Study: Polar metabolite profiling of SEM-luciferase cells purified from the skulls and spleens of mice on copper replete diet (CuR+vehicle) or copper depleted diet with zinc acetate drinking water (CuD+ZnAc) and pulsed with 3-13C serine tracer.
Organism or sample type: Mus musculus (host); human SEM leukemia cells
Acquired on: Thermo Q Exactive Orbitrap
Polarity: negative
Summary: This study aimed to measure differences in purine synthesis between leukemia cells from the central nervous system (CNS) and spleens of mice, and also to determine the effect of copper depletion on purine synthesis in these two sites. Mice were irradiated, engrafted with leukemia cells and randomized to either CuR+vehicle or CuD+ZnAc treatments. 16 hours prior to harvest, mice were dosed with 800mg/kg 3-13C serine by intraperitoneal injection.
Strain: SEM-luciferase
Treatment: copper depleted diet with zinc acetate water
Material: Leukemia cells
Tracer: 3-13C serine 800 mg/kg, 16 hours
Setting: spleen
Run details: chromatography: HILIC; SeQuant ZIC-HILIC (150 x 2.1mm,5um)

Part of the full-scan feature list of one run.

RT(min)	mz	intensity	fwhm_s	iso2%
1.78	275.980	2.4e6	28	-
1.78	226.007	1.1e6	28	-
1.78	821.580	1.1e6	36	-
1.78	168.967	8.9e5	22	-
1.78	388.062	7.7e5	10	-
1.78	253.218	6.4e5	24	-
1.78	179.018	6.2e5	25	-
1.78	328.287	5.9e5	11	-
1.78	94.113	5.9e5	17	-
1.78	230.995	5.3e5	8	-
1.78	806.596	4.9e5	13	-
1.78	277.991	4.6e5	23	-
1.78	373.993	4.3e5	11	-
1.78	311.224	4.1e5	10	-
1.78	94.226	3.8e5	15	-
1.78	615.174	3.5e5	9	-
1.78	108.004	3.3e5	17	-
1.78	474.287	3.0e5	16	-
1.78	397.227	2.9e5	7	-
1.80	391.025	2.3e6	23	-
1.80	260.993	1.8e6	23	-
1.80	279.234	1.0e6	28	-
1.80	239.129	1.0e6	26	-
1.80	94.114	1.0e6	21	-
1.80	241.218	9.7e5	29	-
1.80	742.543	8.9e5	28	-
1.80	482.757	8.8e5	17	-
1.80	282.253	8.2e5	23	-
1.80	279.161	8.2e5	14	-
1.80	105.751	8.1e5	25	-
1.80	815.033	7.3e5	11	-
1.80	866.562	6.2e5	16	-
1.80	733.179	6.1e5	10	-
1.80	804.581	5.7e5	21	-
1.80	303.234	5.2e5	13	-
1.80	878.978	5.0e5	9	-
1.80	139.938	4.6e5	10	-
1.80	170.995	4.4e5	11	-
1.80	299.150	4.0e5	6	-
1.80	166.015	3.5e5	69	-
1.80	854.599	3.5e5	9	-
1.80	337.313	3.2e5	13	-
1.82	423.028	3.4e6	25	-
1.82	248.080	2.7e6	26	-
1.82	251.096	2.6e6	8	-
1.82	818.561	2.0e6	30	-
1.82	844.578	1.4e6	30	-
1.82	447.135	1.3e6	10	-
1.82	456.941	1.2e6	28	-
1.82	422.959	1.2e6	25	-
1.82	843.566	9.8e5	16	-
1.82	870.593	9.7e5	10	-
1.82	210.041	9.0e5	31	-
1.82	297.244	8.6e5	33	-
1.82	763.566	8.3e5	14	-
1.82	351.005	7.8e5	10	-
1.82	94.753	7.1e5	24	-
1.82	341.062	6.8e5	9	-
1.82	735.177	6.7e5	13	-
1.82	209.155	6.7e5	26	-
1.82	305.019	6.3e5	24	-
1.82	746.516	5.8e5	15	-
1.82	154.997	5.8e5	11	-
1.82	762.514	5.4e5	34	-
1.82	193.160	5.3e5	16	-
1.82	323.170	4.5e5	33	-
1.82	295.156	4.3e5	14	-
1.82	115.077	4.1e5	13	-
1.82	833.522	4.0e5	17	-
1.82	229.959	2.7e5	15	-
1.82	214.145	2.4e5	18	-
1.84	276.988	2.8e6	26	-
1.84	335.010	2.4e6	25	-
1.84	212.003	1.5e6	25	-
1.84	798.254	1.4e6	11	-
1.84	846.594	1.2e6	21	-
1.84	410.979	1.1e6	13	-
1.84	257.990	8.2e5	24	-
1.84	522.954	8.1e5	26	-
1.84	334.002	8.0e5	22	-
1.84	213.187	7.0e5	21	-
1.84	241.182	6.8e5	23	-
1.84	422.951	6.7e5	25	-
1.84	255.197	6.6e5	16	-
1.84	409.986	6.4e5	24	-
1.84	792.546	6.4e5	14	-
1.84	269.140	6.3e5	18	-
1.84	749.195	6.3e5	23	-
1.84	379.205	5.8e5	13	-
1.84	318.999	5.6e5	14	-
1.84	223.135	5.2e5	28	-
1.84	423.228	5.2e5	20	-
1.84	828.580	5.2e5	26	-
1.84	195.140	5.1e5	25	-
1.84	299.260	5.0e5	34	-
1.84	314.951	3.8e5	6	-
1.84	816.545	3.6e5	32	-
1.84	597.015	3.0e5	11	-
1.84	321.210	3.0e5	13	-
1.84	123.902	2.9e5	7	-
1.84	599.030	2.8e5	11	-
1.85	820.576	2.5e6	46	-
1.85	482.256	1.6e6	21	-
1.85	269.213	1.4e6	30	-
1.85	750.551	1.1e6	18	-
1.85	382.999	6.8e5	26	-
1.85	325.167	5.6e5	28	-
1.85	743.546	4.7e5	13	-
1.85	223.029	4.1e5	24	-
1.85	150.015	4.1e5	9	-
1.85	795.564	3.8e5	11	-
1.85	499.102	3.6e5	11	-
1.85	234.065	3.3e5	11	-
1.85	714.512	3.1e5	14	-
1.87	224.003	1.2e6	28	-
1.87	739.516	7.9e5	28	-
1.87	505.971	4.9e5	17	-
1.87	723.521	4.4e5	29	-
1.87	313.239	3.9e5	15	-
1.87	313.175	3.4e5	53	-
1.87	140.978	3.0e5	9	-
1.89	378.975	1.0e6	26	-
1.89	239.060	8.2e5	22	-
1.89	229.018	6.9e5	26	-
1.89	241.073	6.4e5	30	-
1.89	363.979	6.4e5	25	-
1.89	285.208	5.5e5	28	-
1.89	167.018	4.6e5	10	-
1.89	221.155	4.4e5	34	-
1.89	236.484	4.4e5	11	-
1.89	184.968	4.1e5	7	-
1.89	341.207	3.0e5	9	-
1.91	427.000	1.1e6	25	-
1.91	366.983	9.9e5	20	-
1.91	271.229	9.6e5	26	-
1.91	251.484	6.1e5	21	-
1.91	227.166	5.7e5	29	-
1.91	378.809	5.0e5	22	-
1.91	421.038	4.9e5	22	-
1.91	352.323	4.6e5	64	-
1.91	237.077	4.5e5	14	-
1.91	744.557	3.7e5	8	-
1.91	96.960	3.0e5	9	-
1.91	287.224	2.8e5	9	-
1.93	456.976	3.1e6	16	38
1.93	349.978	2.1e6	20	-
1.93	332.975	7.3e5	23	-
1.93	794.561	7.0e5	26	-
1.93	243.197	6.7e5	16	-
1.93	227.998	4.6e5	13	-
1.93	156.996	3.9e5	22	-
1.93	299.187	3.6e5	30	-
1.93	96.009	3.3e5	7	-
1.93	334.972	3.2e5	10	-
1.93	137.036	3.1e5	13	-
1.95	378.988	2.6e6	25	-
1.95	503.974	1.2e6	16	-
1.95	575.997	8.9e5	21	-
1.95	327.181	8.6e5	85	-
1.95	226.029	8.5e5	13	-
1.95	249.150	8.3e5	22	-
1.95	319.229	7.7e5	17	-
1.95	639.902	6.7e5	9	-
1.95	551.957	6.3e5	16	-
1.95	422.943	4.7e5	15	-
1.95	332.985	4.6e5	20	-
1.95	335.224	4.6e5	24	-
1.95	252.482	3.7e5	15	-
1.97	393.023	2.4e6	21	-
1.97	350.986	2.2e6	16	-
1.97	538.156	1.4e6	26	-
1.97	423.036	1.1e6	26	-
1.97	337.014	7.3e5	26	-
1.97	290.991	6.8e5	26	-
1.97	556.328	6.1e5	25	-
1.97	237.125	5.7e5	23	-
1.97	273.479	5.7e5	24	-
1.97	868.988	5.5e5	18	-
1.97	316.012	5.0e5	18	-
1.97	277.145	5.0e5	29	-
1.97	584.359	4.4e5	22	-
1.97	289.981	4.0e5	14	-
1.97	262.065	3.5e5	14	-
1.97	291.161	3.1e5	20	-
1.99	106.041	2.4e6	9	-
1.99	185.969	1.2e6	30	-
1.99	83.025	9.3e5	132	-
1.99	227.017	6.6e5	8	-
1.99	270.208	6.3e5	14	-
1.99	215.166	4.8e5	10	-
1.99	311.224	4.0e5	13	-
1.99	793.549	3.6e5	18	-
1.99	127.004	3.4e5	11	-
1.99	139.938	3.0e5	16	-
2.01	298.157	1.1e6	38	-
2.01	158.127	1.0e6	23	-
2.01	352.982	1.0e6	20	-
2.01	277.182	8.9e5	26	-
2.01	313.166	8.0e5	90	-
2.01	154.997	7.4e5	16	-
2.01	394.008	6.8e5	21	-
2.01	233.155	6.4e5	20	-
2.01	283.192	5.9e5	26	-
2.01	253.145	5.6e5	16	-
2.01	236.106	5.5e5	29	-
2.01	591.945	5.2e5	12	-
2.01	115.004	4.7e5	46	-
2.01	749.539	3.8e5	6	-
2.01	229.181	3.7e5	10	-
2.01	182.029	3.5e5	29	-
2.01	177.093	3.3e5	23	-
2.01	170.119	3.0e5	28	-
2.03	138.020	1.7e6	24	-
2.03	498.291	1.2e6	22	-
2.03	448.309	1.1e6	17	-
2.03	269.132	1.1e6	36	-
2.03	379.041	9.8e5	13	-
2.03	138.002	9.6e5	9	-
2.03	426.988	8.0e5	25	-
2.03	389.129	6.4e5	15	-
2.03	356.960	5.1e5	15	-
2.03	249.078	5.0e5	11	-
2.03	322.074	4.9e5	16	-
2.03	423.237	4.5e5	14	-
2.03	255.088	3.7e5	21	-
2.03	247.171	3.5e5	15	-
2.03	209.086	3.3e5	16	-
2.03	517.989	3.0e5	10	-
2.03	181.054	2.9e5	15	-
2.03	164.018	2.9e5	10	-
2.03	311.297	2.8e5	10	-
2.03	459.975	2.6e5	14	-
2.05	457.055	2.3e6	14	-
2.05	354.963	8.5e5	16	-
2.05	366.064	7.0e5	14	-
2.05	235.122	4.2e5	25	-
2.05	333.208	4.2e5	14	-
2.05	257.213	3.2e5	12	-
2.05	114.936	3.2e5	24	-
2.05	350.308	2.7e5	7	-
2.07	80.965	2.3e6	23	-
2.07	274.003	1.9e6	26	-
2.07	199.171	1.7e6	30	-
2.07	212.012	1.4e6	15	-
2.07	213.150	6.4e5	24	-
2.07	378.968	5.6e5	7	-
2.07	376.975	4.7e5	20	-
2.07	225.150	4.3e5	21	-
2.07	522.238	4.2e5	12	-
2.07	743.547	4.0e5	18	-
2.07	201.150	3.7e5	14	-
2.07	156.001	3.6e5	10	-
2.07	698.518	2.8e5	9	-
2.08	221.082	1.5e6	29	-
2.08	185.155	1.0e6	26	-
2.08	80.012	8.9e5	152	-
2.08	302.061	8.7e5	9	-
2.08	341.197	7.4e5	37	-
2.08	123.015	6.9e5	35	-
2.08	413.065	5.8e5	13	-
2.08	211.098	5.6e5	46	-
2.08	227.129	4.6e5	23	-
2.08	392.029	4.4e5	7	-
2.08	229.959	3.9e5	18	-
2.08	741.531	3.4e5	20	-
2.08	301.203	2.9e5	8	-
2.08	185.987	2.3e5	10	-
2.08	305.977	2.3e5	11	-
2.10	228.161	2.1e6	14	-
2.10	346.052	1.6e6	12	-
2.10	393.982	1.0e6	10	-
2.10	185.119	6.9e5	22	-
2.10	167.039	6.5e5	13	-
2.10	199.134	5.7e5	18	-
2.10	139.976	5.5e5	140	-
2.10	299.150	4.8e5	20	-
2.10	421.228	4.1e5	12	-
2.10	219.176	4.0e5	14	-
2.10	183.139	3.8e5	15	-
2.10	293.140	3.5e5	31	-
2.10	213.982	3.3e5	17	-
2.10	822.584	3.2e5	22	-
2.10	410.997	3.2e5	9	-
2.12	197.997	1.2e6	12	-
2.12	211.135	6.8e5	22	-
2.12	254.698	6.2e5	12	-
2.12	170.986	5.9e5	12	-
2.12	150.020	5.8e5	10	-
2.12	199.994	3.9e5	7	-
2.12	228.932	3.8e5	43	-
2.12	191.020	3.7e5	20	-
2.12	215.129	3.5e5	25	-
2.12	255.161	3.4e5	17	-
2.12	225.114	3.2e5	8	-
2.12	144.976	3.0e5	20	-
2.12	86.025	2.9e5	12	-
2.12	337.185	2.6e5	6	-
2.12	255.124	2.6e5	5	-
2.14	165.041	2.9e6	16	-
2.14	171.103	2.3e6	15	-
2.14	258.008	9.0e5	16	-
2.14	207.013	7.8e5	31	-
2.14	297.896	5.8e5	10	-
2.14	214.010	5.5e5	16	-
2.14	443.039	4.7e5	9	-
2.14	229.145	4.0e5	29	-
2.14	257.176	3.9e5	16	-
2.14	359.173	3.8e5	12	-
2.14	126.905	3.4e5	7	-
2.14	237.077	3.0e5	22	-
2.14	244.906	2.3e5	9	-
2.16	312.173	2.8e6	133	-
2.16	295.899	1.5e6	8	-
2.16	163.077	8.4e5	24	-
2.16	438.993	7.9e5	14	-
2.16	201.114	6.6e5	8	-
2.16	187.134	5.9e5	17	-
2.16	321.002	5.8e5	21	-
2.16	241.085	4.9e5	8	-
2.16	209.010	3.3e5	14	-
2.16	213.114	3.2e5	9	-
2.16	243.124	2.6e5	8	-
2.16	337.313	2.1e5	6	-
2.18	214.146	9.9e5	13	-
2.18	173.119	9.5e5	29	-
2.18	241.145	6.5e5	14	-
2.18	318.986	5.7e5	14	-
2.18	187.098	4.2e5	47	-
2.18	302.991	4.2e5	8	-
2.18	199.098	4.1e5	24	-
2.18	141.092	4.0e5	9	-
2.18	167.018	3.9e5	21	-
2.18	257.140	3.6e5	17	-
2.18	166.041	3.2e5	12	-
2.18	149.010	3.0e5	12	-
2.18	155.108	3.0e5	14	-
2.18	422.117	2.8e5	10	-
2.18	154.088	2.6e5	6	-
2.20	183.103	6.7e5	10	-
2.20	243.161	5.6e5	21	-
2.20	81.046	5.2e5	108	-
2.20	145.087	3.3e5	21	-
2.20	155.072	3.2e5	32	-
2.20	215.093	3.2e5	12	-
2.20	127.077	2.9e5	14	-
2.20	214.182	2.2e5	6	-
2.22	153.023	1.1e6	12	-
2.22	109.041	9.2e5	6	-
2.22	157.087	7.7e5	24	-
2.22	515.983	4.9e5	5	-
2.22	307.961	3.5e5	10	-
2.22	256.156	3.3e5	10	-
2.22	790.545	2.9e5	16	-
2.22	124.052	2.6e5	16	-
2.24	106.041	3.3e6	7	-
2.24	132.057	2.1e6	7	-
2.24	171.068	1.4e6	7	-
2.24	279.993	1.1e6	10	-
2.24	159.068	1.1e6	6	-
2.24	134.036	5.5e5	7	-
2.24	91.030	4.7e5	36	-
2.24	173.083	4.0e5	17	-
2.24	136.052	3.9e5	7	-
2.26	236.003	2.1e6	15	-
2.26	277.030	2.0e6	14	-
2.26	178.983	1.0e6	20	-
2.26	623.983	4.3e5	13	-
2.26	421.018	3.1e5	12	-
2.26	149.993	2.3e5	9	-
2.28	126.996	3.4e6	9	-
2.28	503.983	2.2e6	12	-
2.28	125.988	6.0e5	9	-
2.28	107.062	5.5e5	17	-
2.28	197.082	3.8e5	23	-
2.28	156.983	2.5e5	5	-
2.30	197.013	2.2e6	14	-
2.30	121.041	1.7e6	23	-
2.30	165.067	1.4e6	22	-
2.30	128.993	1.3e6	10	-
2.30	149.036	9.7e5	24	-
2.30	199.010	7.2e5	12	-
2.30	423.967	7.1e5	8	-
2.30	176.036	4.4e5	9	-
2.30	429.024	3.7e5	20	-
2.30	425.963	3.2e5	7	-
2.30	115.040	2.6e5	12	-
2.30	170.992	2.3e5	9	-
2.30	95.025	1.8e5	10	-
2.30	221.003	1.7e5	10	-
2.31	192.013	2.5e6	20	-
2.31	237.052	1.3e6	17	-
2.31	389.988	4.3e5	15	-
2.31	452.970	4.1e5	14	-
2.31	461.042	3.9e5	9	-
2.31	312.997	3.2e5	6	-
2.31	153.979	2.7e5	12	-
2.31	350.960	1.9e5	8	-
2.33	504.985	5.1e5	13	-
2.33	245.040	4.9e5	51	-
2.33	149.992	4.5e5	27	-
